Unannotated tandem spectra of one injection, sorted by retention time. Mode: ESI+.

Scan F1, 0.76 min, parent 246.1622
mz 55.0551 abund 50; mz 57.0711 abund 15; mz 58.9971 abund 90; mz 67.0574 abund 49; mz 69.0713 abund 75; mz 76.0240 abund 30; mz 81.0728 abund 98; mz 83.0871 abund 65; mz 86.9929 abund 59; mz 88.0236 abund 26; mz 99.0305 abund 13; mz 101.0462 abund 22; mz 105.0059 abund 21; mz 116.0542 abund 23; mz 142.1631 abund 100; mz 183.1306 abund 10; mz 200.1577 abund 32; mz 229.1358 abund 15

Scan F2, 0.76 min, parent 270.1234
mz 89.0644 abund 3; mz 91.0555 abund 4; mz 94.0693 abund 2; mz 95.0807 abund 2; mz 105.0390 abund 16; mz 122.0665 abund 3; mz 123.0716 abund 27; mz 137.0867 abund 6; mz 138.0593 abund 7; mz 150.0565 abund 12; mz 151.0670 abund 5; mz 212.1075 abund 4; mz 223.1109 abund 4; mz 224.1175 abund 23; mz 240.1137 abund 5; mz 242.1235 abund 67; mz 252.1110 abund 32; mz 270.1238 abund 100

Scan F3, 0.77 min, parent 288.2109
mz 55.0540 abund 24; mz 57.0701 abund 23; mz 58.9949 abund 26; mz 67.0563 abund 23; mz 69.0713 abund 44; mz 76.0228 abund 19; mz 81.0716 abund 28; mz 83.0896 abund 41; mz 87.0283 abund 46; mz 95.0875 abund 37; mz 97.1044 abund 29; mz 101.0448 abund 21; mz 106.0888 abund 28; mz 109.1034 abund 26; mz 116.0558 abund 23; mz 184.2106 abund 100; mz 242.2001 abund 47; mz 271.1828 abund 18

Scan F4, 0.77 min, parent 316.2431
mz 55.0551 abund 18; mz 57.0733 abund 18; mz 58.9949 abund 18; mz 69.0713 abund 29; mz 72.0818 abund 34; mz 83.0883 abund 49; mz 86.0987 abund 48; mz 87.0270 abund 42; mz 101.0448 abund 22; mz 143.1248 abund 22; mz 159.1012 abund 22; mz 184.2125 abund 34; mz 212.2446 abund 100; mz 241.0837 abund 46; mz 243.0954 abund 79; mz 270.2301 abund 40; mz 289.1667 abund 26; mz 299.1281 abund 35

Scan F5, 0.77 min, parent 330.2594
mz 67.0563 abund 11; mz 69.0690 abund 13; mz 76.0240 abund 9; mz 81.0754 abund 18; mz 83.0883 abund 11; mz 86.1013 abund 9; mz 87.0257 abund 9; mz 95.0875 abund 15; mz 97.1016 abund 16; mz 101.0462 abund 9; mz 102.0588 abund 19; mz 120.0671 abund 9; mz 182.0918 abund 21; mz 198.0873 abund 31; mz 226.2623 abund 38; mz 284.2527 abund 18; mz 312.1269 abund 100; mz 330.2622 abund 17

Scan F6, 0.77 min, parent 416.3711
mz 67.0563 abund 5; mz 73.0299 abund 5; mz 79.0546 abund 5; mz 81.0728 abund 5; mz 86.1000 abund 8; mz 87.0467 abund 5; mz 88.0447 abund 5; mz 89.0617 abund 13; mz 95.0875 abund 8; mz 104.0748 abund 5; mz 123.1231 abund 8; mz 132.1075 abund 10; mz 202.1149 abund 25; mz 216.1299 abund 21; mz 256.2741 abund 42; mz 312.1318 abund 13; mz 398.3250 abund 8; mz 416.3751 abund 100

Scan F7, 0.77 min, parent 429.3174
mz 67.0551 abund 16; mz 81.0728 abund 11; mz 83.0858 abund 11; mz 86.0934 abund 11; mz 133.0931 abund 11; mz 139.0783 abund 11; mz 146.1281 abund 11; mz 149.1351 abund 11; mz 155.0747 abund 16; mz 157.1379 abund 11; mz 185.1330 abund 16; mz 256.2651 abund 16; mz 257.2334 abund 16; mz 301.1904 abund 16; mz 326.3103 abund 16; mz 411.3090 abund 28; mz 416.3636 abund 30; mz 429.3156 abund 100

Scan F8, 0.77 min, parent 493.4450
mz 69.0725 abund 25; mz 72.0818 abund 49; mz 81.0716 abund 25; mz 85.1027 abund 37; mz 89.0630 abund 25; mz 95.0902 abund 25; mz 103.0793 abund 25; mz 109.1019 abund 49; mz 111.1222 abund 25; mz 123.1215 abund 25; mz 143.1215 abund 25; mz 155.0205 abund 49; mz 177.1197 abund 25; mz 185.1387 abund 25; mz 191.1821 abund 25; mz 313.2875 abund 100; mz 429.3302 abund 49; mz 493.4424 abund 65

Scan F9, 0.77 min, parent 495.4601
mz 57.0733 abund 28; mz 67.0540 abund 42; mz 81.0690 abund 28; mz 83.0922 abund 28; mz 85.1066 abund 28; mz 86.0961 abund 42; mz 95.0944 abund 28; mz 109.1004 abund 28; mz 111.1193 abund 28; mz 130.0528 abund 28; mz 151.0981 abund 28; mz 155.0135 abund 28; mz 172.2145 abund 28; mz 211.2140 abund 42; mz 223.0857 abund 28; mz 229.1188 abund 28; mz 235.1763 abund 28; mz 495.4549 abund 100

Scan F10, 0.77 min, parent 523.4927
mz 71.0854 abund 10; mz 83.0858 abund 10; mz 86.0595 abund 10; mz 95.0875 abund 14; mz 99.1242 abund 10; mz 106.0801 abund 10; mz 109.1078 abund 10; mz 123.1215 abund 10; mz 132.0203 abund 10; mz 133.0947 abund 10; mz 163.1542 abund 10; mz 193.2025 abund 10; mz 211.2119 abund 19; mz 239.2455 abund 19; mz 337.2998 abund 10; mz 340.3186 abund 10; mz 408.2933 abund 10; mz 523.4972 abund 100

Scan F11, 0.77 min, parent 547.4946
mz 67.0563 abund 12; mz 69.0725 abund 6; mz 73.0671 abund 6; mz 81.0754 abund 9; mz 83.0935 abund 6; mz 86.0974 abund 9; mz 87.1031 abund 6; mz 93.0701 abund 6; mz 95.0930 abund 6; mz 97.1030 abund 9; mz 109.1034 abund 9; mz 111.1178 abund 6; mz 123.1215 abund 9; mz 135.1193 abund 12; mz 219.2234 abund 9; mz 237.2282 abund 9; mz 523.4972 abund 16; mz 547.4965 abund 100

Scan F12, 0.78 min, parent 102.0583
mz 40.0063 abund 1; mz 41.0414 abund 5; mz 42.0377 abund 4; mz 43.0202 abund 18; mz 44.0504 abund 10; mz 46.0310 abund 7; mz 47.0183 abund 1; mz 53.9955 abund 1; mz 56.0512 abund 62; mz 57.0361 abund 1; mz 58.0681 abund 3; mz 59.0641 abund 1; mz 60.0467 abund 14; mz 74.0253 abund 100; mz 82.9718 abund 1; mz 84.0468 abund 18; mz 85.0301 abund 3; mz 102.0602 abund 4

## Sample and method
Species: Homo sapiens
Mass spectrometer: ABI Sciex 6600 TripleTOF
Strain: MCF-7
Genotype: wild type
Material: breast cancer cells
Sample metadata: chromatography: Reversed phase; ACQUITY UPLC BEH Amide (100 x 2.1mm,1.7um); treatment: Wild-type; sample source: MCF-7 cell
Study: Untargeted metabolomic profile in control and YEATS4 knockdown MCF-7 cells
Accession: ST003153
